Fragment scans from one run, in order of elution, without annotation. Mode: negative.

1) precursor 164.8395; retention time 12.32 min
picco 93.0346: 1
picco 121.0297: 3
picco 164.8394: 100

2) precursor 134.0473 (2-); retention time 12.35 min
picco 92.0253: 1
picco 107.0363: 5
picco 134.0473: 100

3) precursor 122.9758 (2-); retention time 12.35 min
picco 64.9698: 2
picco 67.0297: 1
picco 79.9571: 60
picco 94.9808: 55
picco 122.9759: 100

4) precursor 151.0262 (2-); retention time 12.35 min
picco 92.9279: 1
picco 108.0204: 19
picco 126.0310: 1
picco 151.0262: 100

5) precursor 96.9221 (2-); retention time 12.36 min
picco 53.6878: 1
picco 57.1033: 1
picco 57.7608: 1
picco 69.0341: 1
picco 78.7652: 1
picco 78.9588: 46
picco 81.1040: 1
picco 81.9528: 5
picco 96.9221: 100
picco 114.1551: 1

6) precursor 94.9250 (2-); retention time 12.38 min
picco 76.9697: 1
picco 79.9571: 27
picco 94.9250: 100

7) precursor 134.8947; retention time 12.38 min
picco 92.0253: 8
picco 99.9258: 1
picco 134.8947: 100

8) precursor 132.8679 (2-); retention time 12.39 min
picco 63.5879: 1
picco 132.8679: 100

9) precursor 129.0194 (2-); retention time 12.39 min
picco 59.0133: 5
picco 85.0293: 100
picco 85.0657: 2
picco 129.0194: 9

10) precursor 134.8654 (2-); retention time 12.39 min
picco 92.0253: 9
picco 99.9258: 1
picco 134.8655: 100

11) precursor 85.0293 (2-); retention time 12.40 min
picco 58.9438: 1
picco 65.7814: 1
picco 65.9477: 1
picco 74.3695: 1
picco 78.2061: 1
picco 80.7643: 1
picco 85.0293: 100
picco 91.6339: 2
picco 96.7470: 1
picco 97.6614: 1

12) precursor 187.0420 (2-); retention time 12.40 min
picco 71.0134: 2
picco 111.0816: 1
picco 115.0209: 31
picco 125.0972: 4
picco 187.0421: 100

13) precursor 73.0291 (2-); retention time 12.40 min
picco 50.3162: 1
picco 52.9079: 1
picco 55.7505: 1
picco 60.8452: 1
picco 62.5988: 1
picco 65.5078: 1
picco 73.0291: 100
picco 79.9930: 1

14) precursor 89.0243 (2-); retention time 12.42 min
picco 71.0135: 2
picco 87.0085: 2
picco 89.0243: 100

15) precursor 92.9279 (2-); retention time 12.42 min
picco 92.9279: 100
picco 93.0345: 7

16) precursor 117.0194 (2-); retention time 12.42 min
picco 73.0291: 100
picco 99.0088: 10
picco 117.0194: 32

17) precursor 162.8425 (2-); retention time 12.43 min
picco 64.6486: 1
picco 89.0697: 1
picco 91.6324: 1
picco 119.0364: 3
picco 119.0501: 6
picco 120.0334: 1
picco 120.0397: 8
picco 131.9527: 1
picco 162.8424: 100
picco 173.4316: 1

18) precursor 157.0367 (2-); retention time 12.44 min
picco 71.0247: 10
picco 97.0043: 98
picco 114.0309: 100
picco 140.0102: 5
picco 157.0368: 18

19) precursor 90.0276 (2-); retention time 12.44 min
picco 72.0170: 1
picco 73.7340: 1
picco 80.8713: 1
picco 82.7623: 1
picco 85.5730: 1
picco 88.0121: 1
picco 90.0277: 100
picco 91.6316: 1
picco 91.6340: 2
picco 104.4329: 1

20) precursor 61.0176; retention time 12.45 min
picco 61.0176: 100

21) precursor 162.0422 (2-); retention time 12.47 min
picco 119.0364: 35
picco 120.0204: 3
picco 162.0423: 100

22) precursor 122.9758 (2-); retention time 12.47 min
picco 64.9698: 2
picco 67.0296: 1
picco 79.9571: 61
picco 94.9808: 52
picco 122.9759: 100

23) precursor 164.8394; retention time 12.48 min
picco 93.0346: 1
picco 121.0297: 1
picco 164.8393: 100

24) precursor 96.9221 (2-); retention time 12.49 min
picco 51.8096: 1
picco 69.0342: 2
picco 69.0496: 1
picco 78.9588: 43
picco 81.9529: 6
picco 89.9249: 1
picco 95.0476: 1
picco 96.9221: 100
picco 108.6022: 1
picco 109.9779: 1

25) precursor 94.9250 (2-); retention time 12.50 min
picco 76.9697: 1
picco 79.9571: 24
picco 94.9250: 100

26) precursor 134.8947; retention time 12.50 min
picco 92.0254: 5
picco 99.9259: 1
picco 134.8947: 100

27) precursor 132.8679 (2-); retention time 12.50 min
picco 63.5876: 1
picco 132.8680: 100

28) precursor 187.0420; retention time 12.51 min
picco 71.0134: 1
picco 111.0816: 1
picco 115.0209: 29
picco 125.0972: 3
picco 187.0421: 100

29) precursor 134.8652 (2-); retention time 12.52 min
picco 92.0253: 5
picco 99.9258: 2
picco 134.8655: 100

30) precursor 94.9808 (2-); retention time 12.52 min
picco 76.9697: 2
picco 79.9571: 31
picco 94.9808: 100

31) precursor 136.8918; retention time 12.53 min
picco 85.9231: 1
picco 93.0458: 24
picco 94.9807: 1
picco 105.0966: 1
picco 136.8919: 100

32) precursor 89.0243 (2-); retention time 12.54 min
picco 71.0134: 2
picco 87.0085: 1
picco 89.0243: 100

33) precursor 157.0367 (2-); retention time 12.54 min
picco 59.0245: 3
picco 71.0247: 10
picco 97.0043: 100
picco 114.0309: 100
picco 140.0102: 4
picco 157.0368: 16

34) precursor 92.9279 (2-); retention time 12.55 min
picco 92.9280: 100
picco 93.0345: 6
picco 93.0458: 3

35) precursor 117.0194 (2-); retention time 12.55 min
picco 73.0291: 100
picco 99.0088: 10
picco 117.0194: 31

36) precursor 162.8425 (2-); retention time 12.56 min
picco 71.6460: 1
picco 86.0592: 1
picco 119.0363: 1
picco 119.0503: 4
picco 120.0332: 1
picco 120.0397: 4
picco 139.8866: 1
picco 142.2694: 1
picco 159.1084: 1
picco 162.8424: 100

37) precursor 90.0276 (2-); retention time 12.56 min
picco 72.0167: 2
picco 72.3849: 1
picco 80.4165: 1
picco 81.4212: 1
picco 84.1736: 1
picco 90.0277: 100
picco 96.5472: 1
picco 96.7801: 1
picco 98.3932: 1
picco 105.1594: 1

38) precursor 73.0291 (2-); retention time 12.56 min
picco 52.2106: 1
picco 53.4826: 1
picco 53.7829: 1
picco 55.0183: 1
picco 56.2040: 1
picco 65.3563: 1
picco 70.6524: 1
picco 73.0291: 100
picco 76.3813: 1
picco 88.8534: 1

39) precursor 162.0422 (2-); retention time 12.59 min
picco 119.0364: 41
picco 120.0204: 3
picco 162.0423: 100

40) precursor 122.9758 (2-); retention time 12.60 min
picco 59.0132: 1
picco 64.9698: 3
picco 79.9571: 66
picco 94.9808: 57
picco 122.9758: 100

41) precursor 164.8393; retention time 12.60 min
picco 93.0346: 1
picco 121.0297: 1
picco 164.8393: 100

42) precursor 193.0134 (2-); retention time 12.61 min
picco 50.7792: 13
picco 56.1743: 13
picco 70.0329: 14
picco 76.9697: 14
picco 77.1506: 16
picco 78.9587: 100
picco 97.0042: 17
picco 130.6741: 15
picco 137.8865: 13
picco 157.0369: 25

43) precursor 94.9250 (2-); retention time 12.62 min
picco 76.9697: 2
picco 79.9571: 27
picco 94.9250: 100

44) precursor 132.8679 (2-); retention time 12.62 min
picco 59.0132: 1
picco 132.8679: 100

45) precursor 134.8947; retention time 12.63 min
picco 92.0253: 3
picco 99.9257: 1
picco 134.8947: 100

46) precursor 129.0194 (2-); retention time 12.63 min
picco 57.0340: 3
picco 59.0133: 4
picco 85.0293: 100
picco 111.0452: 3
picco 129.0194: 10

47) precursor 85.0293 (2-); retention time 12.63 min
picco 51.3423: 2
picco 54.5966: 1
picco 64.5978: 1
picco 67.2577: 2
picco 68.5807: 1
picco 85.0293: 100
picco 90.9299: 2
picco 91.2999: 2
picco 102.8736: 2
picco 104.7567: 2

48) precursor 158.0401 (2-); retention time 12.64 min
picco 61.9878: 7
picco 71.0246: 12
picco 97.0043: 84
picco 98.0013: 30
picco 98.0077: 97
picco 114.0310: 49
picco 115.0281: 42
picco 115.0342: 100
picco 158.0401: 23
picco 168.1050: 5

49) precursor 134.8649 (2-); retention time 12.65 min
picco 92.0253: 3
picco 99.9257: 2
picco 134.8655: 100

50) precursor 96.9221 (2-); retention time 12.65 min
picco 62.6620: 1
picco 62.9318: 1
picco 69.0340: 1
picco 70.0559: 1
picco 78.9588: 52
picco 79.9571: 3
picco 81.9530: 6
picco 85.3560: 1
picco 96.9221: 100
picco 100.6502: 1

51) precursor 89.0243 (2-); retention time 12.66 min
picco 71.0135: 2
picco 87.0086: 2
picco 89.0243: 100

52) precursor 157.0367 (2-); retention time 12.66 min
picco 71.0247: 11
picco 97.0044: 99
picco 114.0310: 100
picco 140.0103: 6
picco 157.0368: 15

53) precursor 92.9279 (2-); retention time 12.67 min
picco 92.9280: 100
picco 93.0345: 8
picco 93.0457: 3

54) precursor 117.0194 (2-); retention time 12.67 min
picco 73.0291: 100
picco 99.0088: 10
picco 99.9259: 2
picco 117.0194: 31

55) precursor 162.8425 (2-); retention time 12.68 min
picco 74.0160: 1
picco 75.6212: 1
picco 87.7547: 1
picco 96.5845: 1
picco 119.0504: 6
picco 119.2755: 1
picco 120.0397: 4
picco 146.0241: 1
picco 162.8423: 100
picco 165.3396: 1

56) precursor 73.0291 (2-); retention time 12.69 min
picco 57.7423: 1
picco 66.2518: 1
picco 73.0291: 100
picco 78.4961: 1

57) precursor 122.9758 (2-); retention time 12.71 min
picco 64.9697: 2
picco 79.9571: 62
picco 94.9808: 54
picco 122.9758: 100

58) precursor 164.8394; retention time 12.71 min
picco 93.0346: 1
picco 121.0298: 2
picco 134.0269: 1
picco 164.8394: 100

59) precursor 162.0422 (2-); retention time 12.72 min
picco 119.0364: 33
picco 120.0204: 2
picco 144.0318: 1
picco 162.0423: 100

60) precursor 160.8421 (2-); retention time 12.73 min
picco 160.8422: 100

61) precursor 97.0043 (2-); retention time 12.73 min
picco 69.0342: 1
picco 70.7212: 1
picco 77.1944: 1
picco 78.9588: 22
picco 80.1138: 1
picco 81.9529: 1
picco 91.6874: 1
picco 97.0043: 100
picco 99.7103: 1
picco 101.4192: 1

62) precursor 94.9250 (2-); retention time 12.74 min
picco 76.9697: 2
picco 79.9571: 30
picco 94.9250: 100

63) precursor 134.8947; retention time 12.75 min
picco 92.0254: 2
picco 99.9257: 1
picco 134.8947: 100

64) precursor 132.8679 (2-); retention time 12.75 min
picco 59.0133: 1
picco 132.8680: 100

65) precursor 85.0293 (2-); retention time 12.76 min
picco 50.0589: 2
picco 50.6692: 2
picco 54.5182: 2
picco 55.5523: 1
picco 55.6030: 1
picco 64.1156: 2
picco 71.3019: 2
picco 72.3144: 2
picco 73.1436: 2
picco 85.0293: 100

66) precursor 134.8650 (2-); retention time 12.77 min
picco 92.0253: 4
picco 99.9257: 2
picco 134.8655: 100

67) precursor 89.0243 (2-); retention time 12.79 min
picco 71.0135: 3
picco 87.0086: 2
picco 89.0243: 100

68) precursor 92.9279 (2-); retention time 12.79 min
picco 92.9279: 100
picco 93.0345: 6
picco 93.0458: 3

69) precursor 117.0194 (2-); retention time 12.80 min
picco 73.0291: 100
picco 99.0088: 10
picco 117.0194: 32

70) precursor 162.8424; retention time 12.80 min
picco 162.8390: 100
picco 163.0453: 1

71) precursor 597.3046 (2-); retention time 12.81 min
picco 78.9587: 12
picco 96.9696: 4
picco 152.9960: 59
picco 223.0016: 3
picco 241.0120: 46
picco 281.2486: 100
picco 315.0489: 17
picco 597.3053: 6

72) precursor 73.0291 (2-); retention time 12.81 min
picco 50.1778: 1
picco 51.3464: 1
picco 63.3583: 1
picco 64.3449: 1
picco 66.7965: 1
picco 73.0291: 100
picco 77.7227: 1

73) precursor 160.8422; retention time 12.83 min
picco 57.0339: 2
picco 99.0452: 3
picco 101.0243: 1
picco 160.8422: 100

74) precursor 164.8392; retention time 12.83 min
picco 93.0346: 1
picco 121.0295: 3
picco 164.8393: 100

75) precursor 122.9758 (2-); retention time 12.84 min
picco 59.0133: 2
picco 64.9697: 3
picco 79.9571: 59
picco 94.9808: 58
picco 122.9759: 100

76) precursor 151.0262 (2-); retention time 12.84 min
picco 92.9279: 4
picco 108.0204: 18
picco 126.0308: 1
picco 136.0167: 1
picco 151.0262: 100

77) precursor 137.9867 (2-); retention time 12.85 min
picco 79.9571: 82
picco 80.9649: 79
picco 93.9729: 29
picco 119.9761: 11
picco 120.9839: 8
picco 137.9867: 100

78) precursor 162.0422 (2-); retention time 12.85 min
picco 92.0253: 1
picco 119.0363: 33
picco 120.0203: 3
picco 162.0423: 100

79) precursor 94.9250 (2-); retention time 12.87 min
picco 76.9697: 2
picco 79.9571: 29
picco 94.9250: 100

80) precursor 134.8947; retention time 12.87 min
picco 92.0254: 3
picco 99.9258: 1
picco 134.8947: 100

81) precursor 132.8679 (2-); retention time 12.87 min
picco 132.8680: 100
picco 132.9002: 6

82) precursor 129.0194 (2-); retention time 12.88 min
picco 59.0132: 6
picco 85.0293: 100
picco 85.0657: 2
picco 111.0452: 2
picco 129.0196: 12

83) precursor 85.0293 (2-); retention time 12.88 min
picco 52.5296: 2
picco 54.5695: 2
picco 62.3509: 2
picco 68.4376: 2
picco 82.6862: 2
picco 85.0293: 100
picco 91.6335: 2
picco 96.9767: 2
picco 104.2145: 2

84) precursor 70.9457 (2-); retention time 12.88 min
picco 51.1606: 81
picco 51.2957: 83
picco 60.1714: 78
picco 65.3557: 90
picco 68.5216: 75
picco 70.9456: 100

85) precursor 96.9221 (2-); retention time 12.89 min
picco 59.2762: 1
picco 65.0442: 1
picco 68.4068: 1
picco 74.9040: 1
picco 76.6352: 1
picco 78.9588: 51
picco 81.9529: 6
picco 96.9221: 100
picco 105.7916: 1
picco 106.0771: 1

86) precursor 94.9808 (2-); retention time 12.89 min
picco 76.9697: 1
picco 79.9571: 34
picco 94.9808: 100

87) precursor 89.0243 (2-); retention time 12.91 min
picco 71.0134: 3
picco 87.0086: 1
picco 89.0243: 100

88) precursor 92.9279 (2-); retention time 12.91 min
picco 91.6339: 1
picco 92.9279: 100
picco 93.0345: 8

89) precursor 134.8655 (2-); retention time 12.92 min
picco 92.0254: 2
picco 99.9258: 1
picco 134.8655: 100

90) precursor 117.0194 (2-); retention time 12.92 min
picco 73.0291: 100
picco 99.0088: 11
picco 99.9257: 2
picco 117.0194: 33

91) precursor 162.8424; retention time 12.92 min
picco 67.9770: 1
picco 105.8949: 1
picco 119.0504: 4
picco 120.0393: 2
picco 162.8423: 100

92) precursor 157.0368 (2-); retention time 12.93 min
picco 71.0246: 7
picco 81.0911: 3
picco 97.0043: 91
picco 97.0658: 5
picco 113.0609: 8
picco 113.0974: 5
picco 114.0309: 100
picco 118.3899: 4
picco 157.0367: 18
picco 166.2857: 4

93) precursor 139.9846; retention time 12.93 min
picco 76.0223: 7
picco 81.9529: 1
picco 82.9607: 2
picco 95.9345: 46
picco 96.9423: 3
picco 97.0043: 1
picco 139.9847: 100

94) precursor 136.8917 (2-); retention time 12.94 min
picco 71.9029: 1
picco 93.0344: 4
picco 93.0458: 1
picco 99.9259: 1
picco 136.8918: 100

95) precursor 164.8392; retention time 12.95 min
picco 93.0345: 1
picco 121.0297: 1
picco 164.8393: 100

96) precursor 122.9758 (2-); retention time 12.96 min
picco 64.9698: 2
picco 79.9571: 60
picco 94.9808: 52
picco 122.9759: 100

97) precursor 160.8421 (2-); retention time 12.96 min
picco 57.0339: 2
picco 59.0133: 1
picco 99.0451: 4
picco 101.0243: 1
picco 104.7186: 1
picco 160.8422: 100

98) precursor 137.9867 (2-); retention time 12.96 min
picco 79.9571: 76
picco 80.9649: 77
picco 93.9730: 24
picco 119.9761: 11
picco 120.9841: 9
picco 137.9868: 100

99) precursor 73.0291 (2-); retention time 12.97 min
picco 73.0291: 100
picco 74.9012: 1
picco 77.9728: 1
picco 85.4149: 1

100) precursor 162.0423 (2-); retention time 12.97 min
picco 100.9066: 1
picco 116.8367: 1
picco 119.0364: 37
picco 120.0203: 3
picco 132.3238: 1
picco 162.0423: 100

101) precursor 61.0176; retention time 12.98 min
picco 61.0176: 100

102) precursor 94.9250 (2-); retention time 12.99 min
picco 76.9697: 2
picco 79.9571: 32
picco 94.9250: 100

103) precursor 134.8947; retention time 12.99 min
picco 92.0253: 2
picco 99.9258: 1
picco 134.8947: 100

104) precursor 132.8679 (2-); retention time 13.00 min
picco 59.0133: 1
picco 132.8680: 100

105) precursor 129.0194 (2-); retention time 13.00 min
picco 57.0340: 3
picco 59.0133: 3
picco 85.0293: 100
picco 85.0658: 3
picco 111.0453: 2
picco 129.0193: 9

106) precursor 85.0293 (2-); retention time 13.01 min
picco 50.6088: 2
picco 59.4216: 3
picco 65.1882: 2
picco 65.7226: 2
picco 69.0409: 2
picco 69.4179: 2
picco 71.3774: 2
picco 85.0293: 100
picco 86.7838: 3
picco 91.6324: 8

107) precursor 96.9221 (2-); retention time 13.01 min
picco 68.9977: 2
picco 78.9588: 58
picco 79.9572: 2
picco 81.9528: 2
picco 96.9221: 100
picco 107.3178: 2
picco 107.7455: 2

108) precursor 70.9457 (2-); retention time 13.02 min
picco 51.1599: 51
picco 51.6599: 57
picco 53.7707: 48
picco 58.2092: 51
picco 58.2784: 57
picco 61.8789: 63
picco 70.9456: 100
picco 73.1864: 57
picco 87.3403: 58

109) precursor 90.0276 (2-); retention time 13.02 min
picco 51.3534: 2
picco 56.9961: 2
picco 62.4909: 2
picco 64.0231: 2
picco 72.0168: 3
picco 78.9548: 2
picco 79.3619: 2
picco 81.1151: 2
picco 90.0277: 100
picco 107.8027: 2

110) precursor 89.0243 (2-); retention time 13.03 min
picco 71.0135: 3
picco 87.0086: 2
picco 89.0243: 100

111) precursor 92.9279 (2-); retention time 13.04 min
picco 92.9279: 100
picco 93.0345: 8

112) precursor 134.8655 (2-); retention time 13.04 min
picco 92.0254: 2
picco 99.9258: 1
picco 134.8655: 100

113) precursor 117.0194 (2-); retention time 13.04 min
picco 73.0291: 100
picco 99.0088: 10
picco 99.9259: 2
picco 117.0194: 34

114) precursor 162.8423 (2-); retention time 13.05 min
picco 56.7844: 1
picco 60.7154: 1
picco 69.4155: 1
picco 77.8837: 1
picco 91.6325: 1
picco 119.0503: 4
picco 142.7548: 1
picco 162.8419: 100
picco 166.5451: 1
picco 181.6373: 1

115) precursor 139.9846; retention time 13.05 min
picco 76.0223: 5
picco 82.9607: 2
picco 95.9345: 45
picco 96.9424: 4
picco 139.9847: 100

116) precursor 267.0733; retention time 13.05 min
picco 135.0313: 100
picco 267.0734: 27

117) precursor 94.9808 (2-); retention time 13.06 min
picco 76.9697: 2
picco 79.9571: 32
picco 94.9808: 100

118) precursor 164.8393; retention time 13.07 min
picco 93.0346: 1
picco 121.0295: 2
picco 164.8393: 100

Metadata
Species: Mus musculus
MS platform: Thermo Exactive Plus Orbitrap
Study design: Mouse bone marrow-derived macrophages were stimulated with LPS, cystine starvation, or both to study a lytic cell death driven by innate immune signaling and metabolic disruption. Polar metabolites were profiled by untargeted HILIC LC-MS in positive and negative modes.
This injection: treatment: cystine starvation plus LPS; method: HILIC, negative mode; material: bone marrow-derived macrophages; time: 9 h; genotype: wild type
Title: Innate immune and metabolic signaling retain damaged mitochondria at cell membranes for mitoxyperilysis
